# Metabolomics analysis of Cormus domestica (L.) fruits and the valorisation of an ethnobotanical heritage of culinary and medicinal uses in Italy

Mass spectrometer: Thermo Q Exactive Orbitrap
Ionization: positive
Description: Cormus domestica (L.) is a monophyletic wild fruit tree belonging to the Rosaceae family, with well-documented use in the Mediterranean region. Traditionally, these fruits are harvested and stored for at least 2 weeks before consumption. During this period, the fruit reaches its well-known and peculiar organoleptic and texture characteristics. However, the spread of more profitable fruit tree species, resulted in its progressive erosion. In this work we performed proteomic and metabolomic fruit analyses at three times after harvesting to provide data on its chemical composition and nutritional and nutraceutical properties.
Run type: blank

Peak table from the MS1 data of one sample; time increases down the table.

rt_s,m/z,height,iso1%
619,149.018,4.4e5,-
619,141.091,3.4e5,-
619,323.219,1.0e6,-
619,487.231,6.8e5,-
619,380.246,4.5e5,-
619,350.892,2.8e5,-
620,322.243,3.2e5,-
620,644.494,7.2e5,40
620,688.520,4.3e5,-
620,556.441,1.5e6,-
620,600.468,9.9e5,37
620,531.257,4.7e5,-
620,694.479,4.0e5,-
620,141.090,3.7e5,-
621,149.018,4.5e5,-
621,362.326,3.2e5,-
621,277.214,8.9e5,-
621,329.245,7.6e5,-
622,325.235,1.1e6,-
622,349.214,4.6e5,-
622,599.449,3.4e5,-
622,427.245,4.6e5,-
622,356.315,3.8e5,-
622,433.154,3.7e5,-
622,421.340,1.3e6,23
622,202.970,4.3e5,-
622,345.300,4.3e5,-
623,425.287,1.6e6,22
623,162.991,1.3e6,-
623,399.358,7.2e5,-
623,149.006,5.5e5,-
623,371.219,1.3e6,-
623,575.283,5.2e5,-
623,409.292,3.5e5,-
623,327.289,3.4e5,-
623,237.221,3.3e5,-
623,309.276,3.1e5,-
623,153.052,3.0e5,-
623,241.029,2.9e5,-
624,374.302,5.5e5,-
624,275.258,1.8e6,15
624,619.309,4.4e5,-
624,295.263,1.6e6,24
624,439.266,1.1e6,-
624,292.284,6.8e5,-
624,351.229,5.5e5,-
624,332.279,5.0e5,-
624,263.237,4.5e5,-
624,358.331,3.6e5,-
624,273.206,3.4e5,-
625,149.023,1.4e6,-
625,162.991,1.2e6,-
625,149.018,4.6e5,-
625,149.972,2.7e5,-
625,336.310,7.8e5,-
625,319.284,5.7e5,-
625,429.262,3.6e5,-
625,380.337,6.0e5,-
625,363.310,4.2e5,-
625,547.215,3.0e5,-
626,125.039,2.9e5,-
626,361.234,1.8e6,22
626,307.226,1.3e6,-
627,335.221,9.0e5,-
627,399.211,8.0e5,-
627,379.281,3.3e5,-
627,267.229,9.0e5,-
627,360.310,5.1e5,-
627,353.208,3.7e5,-
627,377.229,3.4e5,-
627,309.276,3.3e5,-
627,110.009,2.8e5,-
628,447.356,4.8e5,-
628,302.245,1.6e6,19
628,327.229,3.4e5,-
629,559.131,5.7e5,42
629,149.018,5.3e5,-
629,150.008,2.9e5,-
629,270.279,1.3e6,-
629,292.261,1.2e6,-
629,165.987,2.9e5,-
629,144.065,2.8e5,-
629,350.326,1.7e6,21
629,151.096,1.2e6,-
629,195.122,9.7e5,-
629,387.253,8.1e5,37
629,413.286,4.8e5,-
629,431.279,4.3e5,-
629,795.543,2.8e5,-
630,663.465,2.3e6,37
630,707.491,1.2e6,37
630,422.383,8.4e5,-
630,409.266,6.7e5,56
630,751.517,6.4e5,-
630,378.357,5.3e5,-
630,333.300,4.2e5,-
630,207.002,3.4e5,-
630,457.313,3.1e5,-
630,184.995,2.8e5,-
630,377.326,2.0e6,20
630,277.214,1.4e6,-
630,421.352,8.3e5,-
630,365.240,4.4e5,-
630,466.409,3.0e5,-
630,107.085,2.8e5,-
630,141.091,4.9e5,-
630,509.404,3.8e5,-
630,553.430,3.4e5,-
630,89.059,3.1e5,-
630,127.112,3.0e5,-
630,130.122,2.8e5,-
630,196.014,2.7e5,-
631,162.991,1.3e6,-
631,465.378,6.4e5,-
631,369.261,6.1e5,-
631,347.255,2.9e5,-
631,149.007,7.5e5,-
631,149.006,6.7e5,-
631,239.149,4.6e5,-
631,339.157,3.9e5,-
631,371.162,3.6e5,-
632,325.235,7.4e5,-
632,265.252,3.5e5,-
632,165.091,5.0e5,-
632,245.050,3.2e5,-
632,702.536,7.4e5,42
632,406.789,4.7e5,-
632,746.561,4.7e5,-
632,425.287,4.1e5,-
632,353.245,3.8e5,-
632,428.802,3.3e5,-
632,381.297,2.8e5,-
633,614.483,2.0e6,38
633,658.509,1.4e6,38
633,384.775,3.8e5,-
634,371.232,4.0e5,-
634,523.360,5.0e5,-
634,146.081,3.2e5,-
634,210.007,2.9e5,-
634,149.006,6.9e5,-
635,351.250,2.6e6,20
635,377.266,2.2e6,22
635,383.276,5.6e5,-
635,329.268,4.2e5,-
635,130.964,2.8e5,-
636,405.203,5.3e5,-
636,116.990,3.6e5,-
636,149.023,1.4e6,-
636,303.229,2.9e5,-
637,162.991,1.2e6,-
637,339.250,1.1e6,-
637,322.271,6.2e5,-
637,169.122,3.1e5,-
637,143.070,2.9e5,-
637,285.167,2.8e5,-
638,282.221,1.4e6,26
638,161.969,3.0e5,-
638,130.965,2.8e5,-
638,149.018,4.8e5,-
638,135.992,3.1e5,-
638,267.120,2.8e5,-
639,295.224,4.7e5,-
639,313.273,1.1e6,-
639,295.263,8.2e5,-
639,330.300,7.0e5,-
639,281.245,6.1e5,-
639,358.331,4.4e5,-
639,395.276,3.6e5,-
639,136.000,3.0e5,-
640,537.376,7.7e5,35
640,351.229,5.4e5,-
640,116.990,4.3e5,-
640,376.318,3.9e5,-
640,113.071,2.8e5,-
640,368.425,1.5e6,26
640,416.274,4.6e5,-
640,716.551,3.7e5,-
640,765.533,3.0e5,-
640,137.059,3.0e5,-
641,633.454,1.8e6,31
641,677.480,1.2e6,38
641,672.525,6.1e5,39
641,721.507,5.5e5,-
641,394.261,4.7e5,-
641,589.428,2.5e6,36
641,584.473,1.3e6,39
641,629.502,4.4e5,-
641,361.271,3.3e5,-
641,354.269,4.2e5,-
641,396.271,4.0e5,-
642,540.446,1.9e6,34
642,452.394,1.9e6,28
642,496.420,1.9e6,34
642,408.368,1.7e6,23
642,364.342,1.0e6,-
642,151.096,8.1e5,-
642,391.341,6.8e5,-
642,436.399,5.9e5,-
642,378.221,4.3e5,-
642,363.287,4.0e5,-
